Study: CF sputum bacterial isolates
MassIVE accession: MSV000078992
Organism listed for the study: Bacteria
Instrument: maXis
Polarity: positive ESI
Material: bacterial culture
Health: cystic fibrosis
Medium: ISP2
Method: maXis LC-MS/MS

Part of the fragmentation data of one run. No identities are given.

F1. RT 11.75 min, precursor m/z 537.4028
535.4498 64.7
534.8100 79.4
534.2636 69.1
372.3413 73.5
343.3116 85.3
299.0630 86.7
284.2934 80.8
256.2805 85.3
244.9144 100.0
227.0681 61.8
225.0340 69.1
146.0821 69.1
129.9852 70.6
129.0389 61.8
111.1122 88.2
109.0934 72.0
107.9555 66.2
85.0014 66.2

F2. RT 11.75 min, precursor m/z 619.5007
617.4722 100.0
617.3599 36.9
600.4962 31.9
553.3913 49.4
507.0626 31.3
459.3753 30.0
338.3335 96.9
327.1534 34.4
312.3438 35.6
311.3179 29.4
294.9690 37.5
291.1509 61.3
283.2545 33.1
236.1667 35.0
176.8085 36.9
169.1005 38.1
167.1398 34.4
133.0788 35.0

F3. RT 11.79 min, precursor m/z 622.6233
622.6142 100.0
620.4955 17.9
619.4869 31.2
579.3366 14.6
565.3432 12.0
483.0144 13.7
454.1666 12.6
338.3362 27.7
314.1750 18.3
311.2857 22.9
293.1812 12.4
291.1525 12.4
273.1389 14.8
260.1555 12.2
194.1012 11.8
177.1023 12.2
158.9524 12.2
155.0979 13.5

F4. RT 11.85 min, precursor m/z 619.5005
617.6755 64.8
617.6204 51.4
613.4474 47.6
474.5334 58.1
427.1339 48.6
371.2556 48.6
366.4101 56.2
365.1770 46.7
351.3741 58.1
348.3742 46.7
338.4167 100.0
311.3683 48.6
283.2384 99.0
277.2857 60.0
272.2460 46.7
253.2800 51.4
180.1184 66.7
124.1005 54.3

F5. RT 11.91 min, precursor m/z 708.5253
706.4877 44.2
705.5087 97.7
704.5122 47.7
687.4980 33.1
663.4471 72.7
608.3887 40.1
607.3860 100.0
552.3193 33.1
448.2956 35.5
407.2606 34.9
337.1991 48.8
255.1730 33.1
249.1639 37.2
240.1426 35.5
177.1020 33.7
168.0979 36.6
164.0015 55.2
144.0690 33.1

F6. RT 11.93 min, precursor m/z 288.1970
288.1933 100.0
286.1766 12.3
202.0760 6.6
190.0775 8.9
189.0740 8.0
188.0666 13.8
187.0526 10.4
186.0475 36.2
177.8051 5.3
175.0578 66.4
174.0520 5.2
160.0685 6.1
159.0631 5.6
149.9458 4.9
148.0684 4.9
147.0641 6.5
146.0504 9.8
130.0674 6.9

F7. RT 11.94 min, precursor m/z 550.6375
548.6070 17.5
548.5201 14.0
547.1854 13.4
545.3626 12.4
528.0693 12.9
489.3502 12.4
447.7752 14.2
399.2437 13.4
329.2484 13.4
313.1772 100.0
298.3486 13.2
296.3245 11.8
263.9857 18.0
263.1910 21.0
202.1160 12.6
198.1054 16.9
177.1054 12.1
133.0799 13.4

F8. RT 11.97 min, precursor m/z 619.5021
617.4787 47.7
616.3936 18.0
584.0602 18.0
578.3907 19.3
550.3039 19.7
546.6136 18.7
490.5264 18.0
384.3390 17.7
365.3066 18.7
352.3017 20.7
338.3349 100.0
314.1795 42.0
311.2903 74.3
179.1103 17.7
173.0802 17.3
133.0777 17.3
115.0778 18.3
101.0914 17.7

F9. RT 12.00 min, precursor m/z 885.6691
823.6854 66.6
818.5966 73.8
802.4514 70.2
739.5204 100.0
592.5714 65.5
531.2463 64.3
445.2815 63.1
397.1508 60.7
366.8835 69.0
339.1040 65.5
304.9724 60.7
283.9886 61.9
273.1832 69.0
259.1490 60.7
227.2124 59.5
226.9575 80.9
185.1268 66.6
184.0671 61.9

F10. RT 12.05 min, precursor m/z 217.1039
215.1496 40.6
200.1235 44.5
199.1135 100.0
189.1302 35.2
188.1519 35.2
188.1218 35.2
186.1195 60.9
185.1158 43.0
185.0963 39.8
173.0796 35.2
172.1049 39.8
171.0868 39.8
159.0930 37.5
158.0932 46.9
157.0941 43.8
146.0918 35.2
145.0641 36.7
143.0893 35.2

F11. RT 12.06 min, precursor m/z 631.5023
595.3493 45.0
578.8627 47.5
505.2992 51.6
492.2052 50.0
428.3825 41.7
369.1809 42.5
298.1967 46.7
294.1803 47.5
291.2359 52.5
283.2654 50.8
266.2860 48.3
265.1825 56.7
251.1688 43.3
247.0833 45.0
226.9483 100.0
221.1708 42.5
165.1575 49.2
145.1195 55.0

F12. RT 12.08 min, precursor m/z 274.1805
272.2363 29.2
272.1639 29.2
265.1562 26.0
262.1373 46.2
259.1260 30.5
258.1146 23.8
233.1036 27.8
200.0951 25.6
191.8071 23.8
189.0697 35.4
188.0833 29.6
186.0423 25.1
175.0583 100.0
148.0581 25.1
137.8730 30.1
130.1145 27.4
103.9353 23.3
97.0785 27.4

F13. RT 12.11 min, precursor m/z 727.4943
591.5296 14.7
589.5507 8.2
369.2804 6.7
340.2890 15.0
339.2855 100.0
337.2708 9.5
307.2888 7.7
282.2076 6.6
279.2607 7.1
261.2028 5.9
200.1320 6.1
195.0032 5.9
177.1024 6.8
162.9913 5.9
159.1306 7.2
155.0609 5.9
127.0734 6.2
123.1190 7.2

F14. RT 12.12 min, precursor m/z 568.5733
565.6388 32.7
565.3126 31.6
535.3555 30.4
419.2343 29.2
340.2566 32.2
312.3315 31.6
311.3008 32.7
298.8580 32.2
286.1798 29.8
284.2920 100.0
284.2612 52.0
283.2588 60.2
269.2359 33.3
208.1288 36.2
197.9742 33.3
186.1249 34.5
158.9556 31.0
92.0507 31.6

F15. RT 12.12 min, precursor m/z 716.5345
684.5588 17.6
647.5593 17.0
577.5351 17.9
576.4999 20.4
575.5041 89.4
562.4473 25.1
549.4927 15.6
505.3057 16.2
394.2274 17.6
371.7175 15.6
338.2081 19.3
279.1520 15.9
269.1018 27.7
238.2239 18.7
203.1700 15.6
188.1226 18.4
184.0685 100.0
111.1086 15.9

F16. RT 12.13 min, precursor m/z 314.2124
314.2092 100.0
312.2576 15.7
312.1975 15.0
301.1393 20.6
299.1505 17.5
284.1304 17.1
256.1575 23.1
213.1154 15.0
188.0653 30.8
187.9671 15.0
175.0567 38.1
160.1065 15.0
157.0424 15.4
146.0557 14.7
137.1062 21.0
133.0985 18.9
131.0634 15.4
107.9601 18.9

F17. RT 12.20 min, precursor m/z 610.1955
608.3432 26.2
607.5241 25.8
415.0926 23.8
370.9882 22.9
367.2663 33.3
357.0720 42.1
356.0671 48.3
355.0698 100.0
318.6951 25.8
310.7502 27.9
283.2652 22.9
255.2311 32.1
222.0795 25.0
194.1016 28.3
186.1245 26.2
180.1020 22.9
177.1118 27.5
97.0102 26.7

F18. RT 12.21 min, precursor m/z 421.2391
385.2830 35.0
362.1395 31.7
361.1255 33.3
353.1771 30.9
321.1426 100.0
277.1141 50.4
265.0728 30.1
231.1734 34.2
227.1286 46.3
221.0529 93.5
216.0586 40.6
172.9805 42.3
171.1302 57.7
154.9942 41.5
146.9742 68.3
141.0785 30.9
129.9799 36.6
107.9578 30.1

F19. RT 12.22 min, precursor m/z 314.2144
312.3600 57.6
312.1685 53.2
270.1075 53.2
258.0933 56.5
255.1960 54.4
251.2165 64.1
229.0907 61.9
189.0730 64.1
188.0663 59.8
175.0566 100.0
161.1021 65.2
154.0741 67.4
148.9314 63.0
146.0560 65.2
132.0420 61.9
130.0604 72.8
111.0747 60.9
107.9681 75.0

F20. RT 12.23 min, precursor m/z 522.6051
520.5702 66.1
520.3160 100.0
520.2343 74.5
435.1590 89.8
431.1837 86.4
416.2890 91.5
406.0803 71.2
387.1361 77.9
348.3626 86.4
315.2131 77.9
305.1255 96.6
302.9711 79.6
254.0182 71.2
217.8784 71.2
171.0963 89.8
162.0682 79.6
129.9833 79.6
95.0370 72.8

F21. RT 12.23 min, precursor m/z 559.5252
557.5515 75.4
557.4320 67.7
547.3339 70.8
535.3080 73.9
425.1854 93.8
344.1274 76.9
300.9590 69.2
291.2160 70.8
283.2650 100.0
275.0181 67.7
269.2417 76.9
263.1360 70.8
255.9403 95.4
255.2310 69.2
226.9516 69.2
173.0956 86.2
158.9576 81.5
131.0630 75.4

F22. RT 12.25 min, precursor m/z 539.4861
537.6079 41.6
536.6121 28.3
371.3580 27.4
366.0973 21.9
340.3163 22.8
311.3310 25.6
311.2922 25.1
299.3048 37.5
299.0587 24.7
284.2873 41.1
283.2780 60.3
282.3435 26.5
282.2737 100.0
281.2860 52.5
256.2574 32.9
224.0584 26.5
186.1181 27.9
129.9781 25.1

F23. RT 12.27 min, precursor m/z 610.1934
607.6368 32.0
606.9929 30.0
494.3380 41.5
356.1294 52.5
355.1740 37.5
355.1350 75.5
311.3759 31.0
311.3480 100.0
299.1132 52.5
285.0555 42.5
281.0909 30.0
239.1374 37.0
236.1799 37.5
222.1301 36.5
211.1917 30.0
200.1240 37.5
191.2150 29.5
119.0581 30.5

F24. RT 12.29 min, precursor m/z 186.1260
174.1375 23.0
173.1570 35.0
172.1339 34.3
171.1204 100.0
170.1213 27.9
168.8454 21.6
159.1147 34.3
157.0945 32.9
156.1039 68.9
155.0834 31.8
143.1081 19.8
143.0841 22.6
132.0979 19.1
130.0840 21.2
129.0873 33.6
116.9855 34.3
106.8951 18.7
46.0653 19.4

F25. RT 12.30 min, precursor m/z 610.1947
607.5297 34.6
541.5884 46.8
523.3045 29.8
433.1302 30.2
415.1110 37.5
357.1315 45.8
355.1320 49.3
345.0378 35.1
326.3964 42.4
312.3431 26.8
311.3466 74.7
299.1176 44.4
283.3115 55.1
281.0991 100.0
267.7207 28.3
228.1949 27.3
221.1196 42.9
82.0567 29.3

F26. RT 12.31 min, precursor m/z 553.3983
553.3957 30.4
551.6325 48.3
551.4479 9.0
551.2589 7.2
550.6264 100.0
549.3266 7.6
386.4622 7.6
316.1739 8.5
315.1752 22.2
314.1792 28.7
313.1756 62.1
268.3017 9.3
265.1563 7.4
209.9717 7.7
200.9263 7.4
171.1323 7.2
162.1235 7.0
119.9472 7.2

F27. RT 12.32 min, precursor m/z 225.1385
212.1250 68.8
211.1412 56.6
211.1313 50.9
211.1033 47.2
210.1098 67.9
209.1271 77.4
209.1212 54.7
204.0377 54.7
198.1122 45.3
197.0989 88.7
191.0227 49.0
179.1175 51.9
170.0798 56.6
169.0677 100.0
168.0736 50.9
157.0964 42.5
143.0673 54.7
101.9892 58.5

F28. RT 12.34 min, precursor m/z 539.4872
536.6077 54.0
519.8247 47.6
498.3192 54.8
484.5105 39.5
483.4907 56.5
377.1940 41.1
332.1163 40.3
322.3130 61.3
302.3127 41.1
284.2919 73.4
283.2764 42.7
283.2552 100.0
273.0611 44.4
272.2890 38.7
256.2899 76.6
256.2583 98.4
184.9721 48.4
109.1203 49.2

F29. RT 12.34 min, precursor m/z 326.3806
326.3780 100.0
324.2053 42.8
314.1782 51.0
313.1740 58.2
312.1467 43.9
298.0899 40.8
280.1454 34.7
210.0812 40.8
202.0786 46.9
190.9072 37.7
187.2276 75.5
186.2176 92.9
184.1990 39.8
176.0657 58.2
148.9553 30.6
124.9825 39.8
119.9036 41.8
74.0236 57.1

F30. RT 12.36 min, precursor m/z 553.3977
551.7329 100.0
551.6659 8.2
550.7283 76.6
550.4982 8.0
511.4142 8.8
417.4590 9.8
397.3634 7.7
327.4017 9.5
316.2367 7.7
315.2364 7.9
314.2363 14.0
313.2367 86.5
263.2455 12.7
235.7677 8.3
232.2702 8.0
211.8635 7.7
180.1112 8.5
117.9773 9.1

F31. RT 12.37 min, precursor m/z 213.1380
211.1609 39.9
198.1400 55.0
197.1411 32.9
196.1345 83.7
186.1191 100.0
185.1419 24.8
184.1344 22.9
184.0824 20.2
183.1190 48.4
182.1240 39.9
181.1193 20.9
172.1244 18.6
171.1204 19.0
170.1133 25.6
169.1062 29.5
158.0976 21.7
156.0925 20.5
130.0800 18.6

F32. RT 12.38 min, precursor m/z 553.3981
551.7301 64.9
551.4875 11.4
551.4525 22.5
550.7275 100.0
515.5796 10.5
488.8060 11.2
472.4787 11.6
463.3199 11.2
417.0966 12.2
354.2672 12.6
315.2297 20.5
314.2372 37.5
313.2354 85.2
250.7992 10.5
157.0074 12.6
135.0928 10.5
111.1308 10.7
101.1118 11.2

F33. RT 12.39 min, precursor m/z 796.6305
794.7333 28.0
738.6145 14.7
737.7231 17.8
737.6888 19.0
737.6510 19.8
617.5684 15.7
405.2991 13.0
377.2990 13.0
369.2303 13.0
325.3379 13.7
263.2359 16.4
260.2036 13.3
259.2865 14.5
250.2229 14.2
212.1848 14.9
184.1015 100.0
165.1344 15.9
147.0063 15.9

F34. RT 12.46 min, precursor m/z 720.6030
707.6359 12.4
706.6348 37.0
705.6269 21.9
703.2896 8.4
655.7546 7.8
579.4750 15.4
576.6208 11.0
490.2884 8.7
455.3527 10.5
345.2448 8.0
293.0194 7.8
291.2476 9.8
288.2298 8.3
259.7209 9.0
239.1816 8.3
237.1947 9.3
195.0266 8.8
184.1034 100.0

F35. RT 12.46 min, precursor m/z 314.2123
312.3861 34.2
312.2947 34.2
298.2022 35.6
296.3497 36.2
287.2105 34.2
252.9418 36.2
244.2053 29.5
189.1035 30.2
188.1006 71.1
176.0944 35.6
175.0891 100.0
174.0839 65.1
161.9217 36.9
159.1259 29.5
158.1409 36.2
149.0447 32.9
146.0765 46.3
137.1167 29.5

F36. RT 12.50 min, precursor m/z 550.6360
517.0034 19.7
464.3221 20.9
407.3152 19.7
400.9706 20.1
379.3039 23.1
357.2717 21.4
349.3274 23.9
314.2879 29.9
313.3303 21.4
313.2926 100.0
286.2747 40.2
263.2880 26.5
202.1882 23.1
193.1270 19.2
174.1882 21.8
173.1287 20.9
149.1054 45.7
125.1322 31.6

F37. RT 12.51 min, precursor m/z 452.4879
450.5247 80.7
435.4850 64.9
434.4059 63.1
420.1456 93.0
406.7210 66.7
374.9873 86.0
338.0977 70.2
308.3647 70.2
282.2454 82.5
260.3036 70.2
247.1627 86.0
216.1855 91.2
208.2027 71.9
208.1597 75.4
205.2415 71.9
187.0964 89.5
130.0276 100.0
123.1191 91.2

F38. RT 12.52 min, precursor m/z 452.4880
436.4980 57.6
428.4779 83.0
387.3360 66.1
339.3007 69.5
335.2186 62.7
318.7288 71.2
307.2767 49.1
287.2968 42.4
260.2688 22.0
234.9416 64.4
227.1199 91.5
222.2608 100.0
213.0922 66.1
204.1593 93.2
182.2150 74.6
165.1445 86.4
157.0475 54.2
127.1538 89.8

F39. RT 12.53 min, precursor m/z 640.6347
638.8856 57.0
623.0852 59.3
489.5161 57.0
484.1419 61.6
419.1948 73.3
401.3958 77.9
360.3458 60.5
311.0591 53.5
307.3046 100.0
282.2730 63.9
266.0601 63.9
253.1620 51.2
249.2542 57.0
224.7420 72.1
177.1707 58.1
155.1554 54.6
133.1287 53.5
103.1086 66.3

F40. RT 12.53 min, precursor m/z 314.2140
300.2466 24.3
287.2597 27.6
284.2456 24.9
284.2188 29.2
235.2924 27.0
203.1654 26.5
201.1565 24.3
189.1510 27.6
176.1339 28.1
175.1232 100.0
174.1561 27.6
174.1191 33.5
156.1336 24.3
141.1729 24.3
139.1280 30.3
121.1474 38.9
120.0809 26.0
116.9439 26.0

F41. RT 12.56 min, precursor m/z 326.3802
324.2663 80.4
324.2188 98.2
261.1660 82.1
260.9345 100.0
258.9135 66.1
249.0111 73.2
222.1168 73.2
193.1196 87.5
179.1308 83.9
175.1030 94.6
174.9635 76.8
171.0117 75.0
170.0373 66.1
168.1098 62.5
161.1226 83.9
125.1513 78.6
123.9566 66.1
90.0873 71.4

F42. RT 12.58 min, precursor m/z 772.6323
770.6024 11.1
769.5836 8.6
710.5547 6.1
483.3773 6.2
310.7109 7.4
310.2061 7.8
290.1876 6.1
265.0625 6.4
244.1242 6.6
185.0703 23.9
184.0670 100.0
183.9886 6.6
183.2095 6.1
162.9709 6.3
133.0795 7.8
127.1406 8.3
107.0210 6.5
54.0200 5.8

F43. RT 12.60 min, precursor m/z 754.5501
754.5465 39.0
752.5562 60.1
710.5074 24.3
709.5132 19.5
614.5170 23.7
613.5157 19.5
591.5250 35.7
365.3001 31.2
339.2850 38.1
338.2694 33.9
337.2701 32.4
299.0567 25.2
293.1851 20.1
240.1895 19.5
184.0681 26.7
164.0030 100.0
129.9878 19.2
120.9593 26.1

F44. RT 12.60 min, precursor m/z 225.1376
225.1351 55.0
223.1343 37.6
212.1253 54.3
210.1423 37.6
210.1105 100.0
201.1412 36.2
198.1118 52.3
197.1040 37.6
195.1202 36.2
195.0878 73.1
185.1031 40.9
184.0996 40.3
183.0899 36.2
170.0828 40.3
139.0557 37.6
122.0903 40.9
118.9646 39.6
59.0626 37.6

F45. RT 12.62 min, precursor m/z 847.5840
845.6214 70.8
776.5065 48.5
759.6321 42.3
577.5297 42.3
491.0597 43.1
379.2617 49.2
324.1099 40.8
311.2206 48.5
299.0709 46.1
265.2513 48.5
263.2364 42.3
235.1566 48.5
184.0669 100.0
166.0977 42.3
157.2018 40.8
147.0860 43.8
146.1163 53.1
146.0514 41.5

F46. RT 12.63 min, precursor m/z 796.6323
794.6006 39.6
793.6907 16.4
793.5068 22.1
743.5636 16.1
739.5556 36.2
737.5399 17.0
551.5146 26.1
469.2930 18.4
460.2471 16.7
388.2414 16.1
369.1591 19.8
291.0161 17.2
274.1251 19.0
184.0701 100.0
162.1546 20.1
159.1059 17.2
155.1703 17.0
108.8902 16.4

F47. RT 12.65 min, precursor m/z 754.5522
752.5552 67.2
711.4908 25.6
710.4967 36.0
709.5093 30.0
613.5120 35.6
589.5428 34.0
458.2553 28.8
435.8856 24.0
391.2870 27.2
339.2884 73.2
338.2752 24.8
337.2729 86.8
307.2896 32.4
215.1353 23.2
207.2164 29.2
164.0024 100.0
137.1314 23.6
95.0797 28.8

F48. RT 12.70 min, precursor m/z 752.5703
712.7197 42.2
711.7283 28.9
710.7488 21.9
709.7398 51.9
613.7020 31.1
565.7227 20.0
415.3623 19.6
383.3260 19.6
337.3795 48.1
323.2995 20.4
260.2419 20.0
240.2752 20.7
237.2404 20.7
193.1498 28.1
184.1227 25.9
165.0577 19.3
164.0548 100.0
120.9995 20.7

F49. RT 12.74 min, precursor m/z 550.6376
540.5458 31.8
439.3586 22.4
407.9737 27.1
381.4191 23.8
317.2880 23.8
313.2781 100.0
300.2678 23.8
283.8107 23.8
263.8527 22.9
248.2082 22.0
227.2666 25.2
198.0393 29.5
193.1911 33.6
133.1220 26.2
130.0212 27.6
127.1071 25.2
121.0977 24.3
107.0762 24.3

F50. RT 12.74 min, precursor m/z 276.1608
274.2608 58.2
274.2263 15.7
262.2246 31.1
261.2201 35.6
260.2256 15.4
247.3029 17.3
247.1984 19.9
246.2432 15.4
235.1912 15.4
212.9182 20.3
188.1264 33.7
176.1247 20.3
175.1145 100.0
172.1204 16.0
171.9899 16.7
147.1047 17.0
130.0632 15.0
72.9757 18.3

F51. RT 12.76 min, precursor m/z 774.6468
772.8521 9.3
771.8599 6.5
717.8083 6.2
712.7657 6.8
620.7322 9.0
578.6990 5.9
489.4533 5.9
451.1285 8.8
243.9633 6.8
222.2226 6.6
187.1899 6.5
185.1250 16.3
184.1266 100.0
177.1724 6.2
176.8097 7.1
125.0362 11.8
108.1081 5.9
103.1022 7.7

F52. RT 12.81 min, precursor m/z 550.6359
548.5090 15.0
530.9885 12.2
481.4203 14.7
431.3742 17.8
352.8477 13.1
315.2707 13.3
314.2807 18.6
313.2761 100.0
263.2775 13.9
257.2743 13.9
241.1796 17.5
177.1640 13.9
163.1550 13.6
149.1018 43.6
142.9754 12.8
133.1232 13.3
112.9614 12.8
107.0737 12.8

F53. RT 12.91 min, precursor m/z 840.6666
776.6457 21.5
774.6531 18.8
410.3052 19.0
410.2802 33.0
409.2815 45.9
406.3252 25.8
363.2766 14.7
349.2529 16.5
336.1968 14.5
298.1394 18.3
297.1418 66.1
280.1297 27.8
279.1252 100.0
266.0751 34.2
233.2171 15.4
223.1755 15.4
184.0964 21.3
148.0916 15.8

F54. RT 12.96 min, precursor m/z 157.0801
143.0912 36.8
142.0767 29.2
131.0842 27.8
130.0792 29.9
128.0762 34.7
117.0642 39.6
115.0641 100.0
59.0691 34.0

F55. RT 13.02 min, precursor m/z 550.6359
548.3853 28.6
529.1931 23.2
503.3329 27.6
498.3062 34.0
370.2786 23.2
355.0744 30.5
314.1889 28.1
313.1768 100.0
289.2325 22.7
288.1895 41.8
281.0420 22.7
264.9588 27.6
219.1732 24.6
213.9342 24.1
210.0554 26.6
177.1075 27.1
157.0017 28.1
133.0795 27.6

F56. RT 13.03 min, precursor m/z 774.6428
774.6360 7.2
772.6030 5.4
683.4888 3.8
677.4789 3.9
638.4860 5.7
637.4836 11.1
340.2904 3.8
255.2368 3.9
246.1489 4.1
208.1307 3.8
186.0711 6.5
185.0696 13.0
184.0674 100.0
175.1483 3.8
167.9691 4.2
124.9915 5.4
97.0060 3.8
92.9785 4.0

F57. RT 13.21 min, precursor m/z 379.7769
357.3799 23.5
349.2288 37.2
348.3358 18.6
331.2119 100.0
331.1743 17.7
317.1972 20.4
313.2014 66.3
296.1866 29.1
296.0531 19.2
295.1924 70.0
289.3543 22.3
251.1560 21.1
222.0859 17.3
214.9135 31.0
206.8782 19.2
202.1126 18.3
143.1606 17.3
104.0983 21.1

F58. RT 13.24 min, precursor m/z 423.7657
417.3124 56.9
416.8147 59.2
416.3075 40.4
411.3063 31.6
404.2994 30.7
395.7818 31.2
373.2403 30.3
365.2349 35.8
359.2419 45.9
341.2446 31.6
339.2135 100.0
323.2155 39.9
321.2076 41.3
308.8585 33.5
272.1350 31.2
270.1663 31.6
241.9704 38.5
223.9631 29.8

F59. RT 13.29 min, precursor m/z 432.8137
426.8028 70.8
422.3125 64.3
413.3027 49.6
381.2160 49.6
357.2265 73.0
345.2092 54.0
344.1914 51.1
339.2272 84.7
337.2001 53.3
267.2613 64.3
259.9825 60.6
256.0036 49.6
241.9705 100.0
223.9653 49.6
213.9751 53.3
195.9685 52.5
184.0670 70.1
172.9474 49.6

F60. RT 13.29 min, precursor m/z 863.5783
826.6624 20.0
759.4655 16.9
658.3829 18.0
606.5536 47.5
605.5492 41.6
604.5437 26.3
603.5313 100.0
584.2028 17.7
582.2472 19.6
558.1053 18.8
532.7740 20.8
477.1861 19.6
434.7393 27.1
342.2987 16.5
272.7458 22.0
188.9168 16.5
184.0670 18.0
165.1319 18.0

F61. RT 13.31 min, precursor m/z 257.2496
201.8808 23.1
188.8539 19.4
188.0672 19.9
186.0485 25.5
182.9188 19.9
180.9361 14.4
175.0594 100.0
168.1394 27.3
163.9069 25.0
162.0477 27.8
147.8696 18.5
146.0619 27.8
145.8923 14.4
136.0291 17.1
134.8597 19.4
105.0215 18.1
97.0551 16.7
95.0757 22.7

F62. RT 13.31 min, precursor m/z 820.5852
734.7230 27.8
695.2162 27.8
643.2123 28.8
637.3574 30.4
634.5377 28.3
633.5658 38.2
632.5746 42.4
605.5333 26.7
580.5297 26.7
578.5146 29.3
577.5189 64.9
498.8795 29.8
451.8503 26.7
432.4689 27.2
340.2845 52.3
292.3030 28.8
184.0678 100.0
104.0978 37.2

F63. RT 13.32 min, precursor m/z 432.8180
413.3271 39.6
412.2986 36.9
409.2551 42.3
390.7729 47.0
388.8913 42.3
388.8559 37.6
367.2033 48.3
357.2307 36.2
339.2173 37.6
337.2039 85.3
332.2182 36.2
321.0573 36.9
300.9171 42.3
244.0683 47.7
228.9850 48.3
223.9588 100.0
153.1220 35.6
97.0962 40.9

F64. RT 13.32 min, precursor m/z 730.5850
622.4870 11.9
593.5397 14.9
592.5449 14.3
591.5309 40.0
590.4755 12.8
590.2435 11.5
556.1843 11.5
545.7330 12.1
516.0217 12.8
393.2900 22.5
392.2877 27.5
365.0637 12.5
339.2861 100.0
309.3097 12.3
282.2723 18.4
239.2250 11.3
184.0666 41.6
149.1206 12.8

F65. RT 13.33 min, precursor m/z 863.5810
768.1970 23.9
706.7414 29.4
685.5451 25.0
607.5667 27.2
606.5667 41.7
605.5773 33.9
605.5441 41.7
604.5344 46.7
603.5348 100.0
579.2311 27.8
558.8008 33.3
553.3867 25.6
435.7976 23.3
376.6651 40.6
366.1327 30.0
263.1742 27.2
207.9930 27.2
95.0873 23.9

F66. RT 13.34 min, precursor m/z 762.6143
723.4736 19.2
721.6660 24.2
683.6503 22.5
619.5667 20.0
593.7918 25.4
580.5247 42.1
579.5328 20.0
574.1476 23.3
313.2763 22.1
268.9703 23.8
186.0725 25.0
184.0672 100.0
184.0048 18.8
141.1585 25.0
125.9409 25.8
124.9915 20.8
85.9820 18.8
71.0933 19.2

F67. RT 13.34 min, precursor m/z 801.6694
747.7172 13.6
739.5303 13.3
685.0712 14.7
605.6018 13.3
605.5480 25.7
475.4533 13.0
464.3351 13.6
366.2850 15.0
226.9512 13.6
193.9986 14.5
185.0654 23.6
184.0670 100.0
172.1725 13.9
165.0884 15.0
138.0473 15.3
128.9462 12.7
107.9575 14.5
54.9246 15.3

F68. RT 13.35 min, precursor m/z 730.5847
681.4360 29.9
618.2600 26.8
592.5303 26.8
591.5460 100.0
591.2638 31.4
577.7047 26.3
540.9979 29.4
412.8046 33.0
388.9461 29.9
341.2981 24.7
340.2917 47.4
339.2862 42.8
307.2939 23.2
214.1526 30.4
184.0623 54.6
149.1234 26.8
141.1230 33.5
109.0934 24.2

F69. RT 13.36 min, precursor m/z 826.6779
785.0630 17.4
782.5844 19.4
742.4745 31.0
741.4793 26.0
688.7421 15.5
654.6357 15.1
642.5765 16.3
580.5295 17.1
548.2876 16.7
546.2501 15.9
527.7297 16.7
355.2282 23.3
264.2673 16.7
252.2578 16.3
222.0178 25.2
185.0724 16.3
184.0670 100.0
112.9740 24.4

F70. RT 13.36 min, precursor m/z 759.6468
710.5123 23.7
662.6470 28.4
655.8376 24.6
636.7446 24.2
626.3151 27.4
460.8049 33.0
446.3311 25.1
398.1541 23.7
365.3145 26.0
339.2884 40.0
337.2739 65.6
307.2940 26.0
265.2764 28.4
240.0874 24.2
229.0301 27.9
185.0643 27.0
184.0680 100.0
111.1123 26.0

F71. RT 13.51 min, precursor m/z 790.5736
686.2327 16.3
679.8630 26.1
665.2151 18.7
606.5485 65.0
605.5469 100.0
584.5678 16.6
527.3365 15.9
515.7554 15.6
508.7932 25.4
419.2527 17.3
404.2112 16.3
352.3279 15.2
352.2812 20.8
341.3016 23.3
340.2916 21.9
269.2575 18.4
267.2534 20.1
175.9444 17.0

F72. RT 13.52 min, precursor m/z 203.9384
201.8609 12.6
188.9112 26.5
186.9284 62.1
185.9200 100.0
178.9099 25.9
177.9081 22.3
168.9892 5.4
168.9198 39.2
167.9096 59.6
158.0855 23.5
150.9068 54.2
149.8958 31.3
144.0213 21.1
132.8968 66.3
112.9253 34.3
100.9830 16.9
47.9128 28.9

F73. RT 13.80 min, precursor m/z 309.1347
299.8961 53.6
282.8794 42.7
258.8540 51.8
248.9035 41.8
212.9401 61.8
210.9097 29.1
208.8862 48.2
186.9283 54.5
164.9810 36.4
161.0966 59.1
140.9104 64.6
135.0422 100.0
